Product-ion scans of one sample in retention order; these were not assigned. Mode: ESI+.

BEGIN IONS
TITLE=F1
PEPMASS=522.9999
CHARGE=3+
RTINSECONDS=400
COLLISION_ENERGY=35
173.460 100
133.085 69
177.111 32
221.137 31
199.124 17
992.536 13
878.834 13
946.235 12
972.426 12
207.637 11
END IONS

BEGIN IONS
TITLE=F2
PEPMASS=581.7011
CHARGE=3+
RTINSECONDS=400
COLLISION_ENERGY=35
221.137 100
177.111 90
173.463 66
199.124 55
282.278 51
537.531 41
634.242 35
1654.707 35
872.531 34
601.170 33
END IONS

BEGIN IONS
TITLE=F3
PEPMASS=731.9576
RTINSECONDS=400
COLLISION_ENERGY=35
89.060 100
133.086 86
177.113 29
87.044 25
221.139 20
117.091 12
711.820 11
570.184 10
146.823 10
204.129 9
END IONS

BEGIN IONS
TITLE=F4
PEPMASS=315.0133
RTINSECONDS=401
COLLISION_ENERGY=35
98.059 100
269.007 87
70.065 81
287.019 76
197.995 73
99.063 45
271.070 45
188.886 45
174.168 43
187.157 42
END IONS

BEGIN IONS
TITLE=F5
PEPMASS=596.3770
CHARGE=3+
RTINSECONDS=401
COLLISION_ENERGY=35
579.480 100
177.111 99
221.137 63
147.355 45
147.363 44
173.458 38
147.347 29
265.163 29
630.520 29
147.381 27
END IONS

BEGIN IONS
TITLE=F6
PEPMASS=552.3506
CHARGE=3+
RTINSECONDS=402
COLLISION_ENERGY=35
173.462 100
177.111 46
199.124 25
221.137 22
535.454 21
494.784 12
1179.438 12
791.416 12
1324.065 11
262.522 11
END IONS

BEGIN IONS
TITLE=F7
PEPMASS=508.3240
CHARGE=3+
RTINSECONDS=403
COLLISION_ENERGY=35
173.463 100
133.085 88
177.111 46
199.124 29
491.428 27
173.453 22
221.138 17
1013.908 17
666.758 15
408.365 14
END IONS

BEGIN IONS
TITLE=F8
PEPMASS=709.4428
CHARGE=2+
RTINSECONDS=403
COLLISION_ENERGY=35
133.085 100
173.457 93
664.454 51
177.111 45
173.466 43
221.137 36
496.270 26
608.387 16
229.651 14
447.295 14
END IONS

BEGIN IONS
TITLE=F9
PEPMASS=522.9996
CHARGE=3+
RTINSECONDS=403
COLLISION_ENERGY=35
133.085 100
173.460 81
177.111 41
221.137 28
155.098 15
243.150 14
864.166 12
331.845 11
235.778 11
219.716 11
END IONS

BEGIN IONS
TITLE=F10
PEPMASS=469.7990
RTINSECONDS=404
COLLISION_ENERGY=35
89.059 100
133.085 86
87.991 61
363.049 60
130.892 56
445.088 56
173.076 56
185.972 54
END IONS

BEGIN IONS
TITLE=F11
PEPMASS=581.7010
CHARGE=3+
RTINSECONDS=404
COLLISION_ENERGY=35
177.111 100
537.533 81
221.137 71
147.356 62
173.458 48
282.278 47
147.364 44
253.984 39
1424.308 38
265.164 38
END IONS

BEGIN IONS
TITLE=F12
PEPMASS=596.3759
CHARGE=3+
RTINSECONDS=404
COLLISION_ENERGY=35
173.459 100
579.481 39
177.111 28
221.138 23
173.469 21
199.124 20
173.451 14
1747.753 12
243.151 12
1314.563 12
END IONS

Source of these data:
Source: Homo sapiens
Mass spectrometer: Obitrap ID-X Tribrid
Study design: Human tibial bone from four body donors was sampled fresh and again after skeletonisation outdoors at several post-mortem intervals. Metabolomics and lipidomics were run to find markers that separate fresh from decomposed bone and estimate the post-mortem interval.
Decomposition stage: Skeletonised
Method: HILIC, positive ESI, metabolomics
Clinical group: deceased body donor
Time: 790 days post-mortem
Material: tibial bone
Title: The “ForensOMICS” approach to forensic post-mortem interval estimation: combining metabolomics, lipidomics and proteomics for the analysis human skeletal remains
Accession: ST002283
